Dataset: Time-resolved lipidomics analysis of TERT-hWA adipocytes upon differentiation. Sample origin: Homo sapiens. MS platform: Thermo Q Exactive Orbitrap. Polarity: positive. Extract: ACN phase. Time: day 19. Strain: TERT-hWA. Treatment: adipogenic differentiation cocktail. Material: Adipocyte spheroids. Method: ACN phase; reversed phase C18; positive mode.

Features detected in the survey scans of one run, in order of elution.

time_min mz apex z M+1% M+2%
33.00 550.852 3.6e4 - - -
33.00 714.779 3.6e4 - - -
33.00 782.765 3.3e4 - - -
33.00 562.819 3.2e4 - - -
33.00 618.840 3.1e4 - - -
33.00 448.827 3.0e4 - - -
33.00 628.861 2.8e4 - - -
33.00 516.815 2.7e4 - - -
33.00 686.827 2.5e4 - - -
33.00 696.848 2.2e4 - - -
33.00 718.779 1.3e4 - - -
33.00 369.888 1.3e4 - - -
33.00 518.810 1.0e4 - - -
33.05 510.816 7.5e4 - - -
33.05 578.804 5.7e4 - - -
33.05 414.878 4.9e4 - - -
33.05 482.866 4.1e4 - - -
33.05 494.831 3.9e4 - - -
33.05 380.840 2.6e4 - - -
33.05 652.749 1.9e4 - - -
33.05 770.793 1.9e4 - - -
33.05 458.802 1.6e4 - - -
33.05 496.828 1.6e4 - - -
33.05 720.737 1.5e4 - - -
33.05 526.790 1.4e4 - - -
33.05 302.892 1.4e4 - - -
33.05 704.752 1.1e4 - - -
33.05 594.777 1.1e4 - - -
33.09 390.814 1.6e4 - - -
33.09 692.783 1.4e4 - - -
33.09 398.892 1.4e4 - - -
33.09 760.769 1.3e4 - - -
33.09 314.847 1.1e4 - - -
33.09 377.841 1.0e4 - - -
33.09 330.904 1.0e4 - - -
33.14 278.902 6.2e4 - - -
33.14 346.890 5.8e4 1 17 19
33.14 312.852 2.2e4 - - -
33.14 404.849 1.3e4 - - -
33.14 650.791 1.3e4 - - -
33.14 612.824 1.1e4 - - -
33.14 538.879 1.0e4 - - -
33.14 276.145 9.9e3 - - -
33.18 470.892 1.4e4 - - -
33.18 522.772 1.2e4 - - -
33.18 285.891 1.2e4 - - -
33.18 262.916 1.1e4 - - -
33.18 574.733 9.9e3 - - -
33.18 428.798 9.8e3 - - -
33.18 354.843 8.5e3 - - -
33.23 420.834 2.7e4 - - -
33.23 309.855 1.0e4 - - -
33.23 251.941 9.5e3 - - -
33.23 686.765 7.4e3 - - -
33.28 352.846 4.0e4 - - -
33.28 330.864 3.3e4 - - -
33.28 270.972 2.6e4 - - -
33.28 402.903 1.7e4 - - -
33.28 386.796 1.5e4 - - -
33.28 312.166 1.3e4 - - -
33.28 280.899 1.1e4 - - -
33.28 283.867 1.1e4 - - -
33.28 714.719 9.7e3 - - -
33.28 442.884 8.5e3 - - -
33.28 348.826 8.2e3 - - -
33.28 658.706 7.9e3 - - -
33.32 482.803 9.0e3 - - -
33.37 334.916 1.4e4 - - -
33.37 258.930 1.4e4 - - -
33.37 398.813 1.1e4 - - -
33.37 618.777 1.0e4 - - -
33.37 338.218 9.5e3 - - -
33.37 328.151 8.6e3 - - -
33.37 490.810 7.9e3 - - -
33.41 472.796 1.5e4 - - -
33.41 282.192 1.1e4 - - -
33.41 624.733 1.1e4 - - -
33.41 404.808 1.0e4 - - -
33.41 420.901 1.0e4 - - -
33.41 368.265 1.0e4 - - -
33.41 508.741 8.4e3 - - -
33.46 351.855 1.0e4 - - -
33.46 636.706 8.4e3 - - -
33.50 726.631 1.2e4 - - -
33.55 622.739 1.4e4 - - -
33.55 497.833 1.1e4 - - -
33.55 267.232 9.7e3 - - -
33.55 380.265 8.2e3 - - -
33.60 476.848 1.7e4 - - -
33.60 704.649 1.2e4 - - -
33.60 652.687 9.8e3 - - -
33.60 568.715 9.5e3 - - -
33.64 316.929 1.0e4 - - -
33.69 634.758 1.2e4 - - -
33.69 360.906 1.2e4 - - -
33.69 302.270 8.9e3 - - -
33.69 376.270 8.6e3 - - -
33.69 329.325 8.5e3 - - -
33.69 278.197 8.4e3 - - -
33.73 379.938 1.7e4 - - -
33.73 439.830 1.5e4 - - -
33.73 638.703 1.3e4 - - -
33.73 280.176 9.9e3 - - -
33.73 469.297 8.9e3 - - -
33.78 338.925 1.6e4 - - -
33.78 342.964 1.4e4 - - -
33.78 660.685 1.3e4 - - -
33.78 260.002 1.1e4 - - -
33.78 455.803 9.2e3 - - -
33.82 282.208 8.9e3 - - -
33.82 389.947 8.9e3 - - -
33.87 566.771 1.6e4 - - -
33.87 279.033 1.6e4 - - -
33.87 292.943 1.4e4 - - -
33.87 702.745 1.1e4 - - -
33.87 464.287 9.5e3 - - -
33.87 334.260 9.0e3 - - -
33.92 518.752 2.0e4 - - -
33.92 414.776 1.0e4 - - -
33.92 376.821 9.9e3 - - -
33.92 256.088 9.6e3 - - -
33.92 345.861 9.3e3 - - -
33.92 337.891 8.2e3 - - -
33.96 416.908 1.5e4 - - -
33.96 433.820 1.2e4 - - -
33.96 338.255 1.1e4 - - -
33.96 446.766 9.9e3 - - -
33.96 594.716 8.6e3 - - -
34.01 498.783 1.7e4 - - -
34.01 325.897 1.1e4 - - -
34.01 526.767 1.1e4 - - -
34.01 688.683 9.3e3 - - -
34.01 260.223 8.0e3 - - -
34.05 370.819 1.3e4 - - -
34.05 646.730 1.2e4 - - -
34.05 453.801 1.1e4 - - -
34.05 550.788 1.0e4 - - -
34.05 409.849 9.5e3 - - -
34.05 431.858 8.7e3 - - -
34.10 636.704 9.5e3 - - -
34.10 369.312 8.2e3 - - -
34.14 329.889 1.2e4 - - -
34.14 256.264 1.1e4 - - -
34.14 356.850 1.0e4 - - -
34.14 428.797 9.1e3 - - -
34.19 282.171 1.1e4 - - -
34.19 385.813 1.1e4 - - -
34.19 330.171 9.4e3 - - -
34.19 262.202 8.5e3 - - -
34.24 310.202 1.0e4 - - -
34.28 296.875 1.1e4 - - -
34.28 578.690 1.0e4 - - -
34.28 459.818 7.8e3 - - -
34.37 289.926 1.2e4 - - -
34.37 282.835 8.9e3 - - -
34.42 776.748 9.7e3 - - -
34.46 482.796 1.1e4 - - -
34.46 600.672 1.0e4 - - -
34.46 369.312 9.8e3 - - -
34.46 379.253 9.5e3 - - -
34.46 770.793 8.8e3 - - -
34.46 431.858 8.4e3 - - -
34.51 490.810 1.2e4 - - -
34.51 514.755 1.2e4 - - -
34.51 344.186 9.9e3 - - -
34.51 516.699 9.6e3 - - -
34.55 446.766 1.1e4 - - -
34.55 278.197 1.0e4 - - -
34.55 386.255 9.5e3 - - -
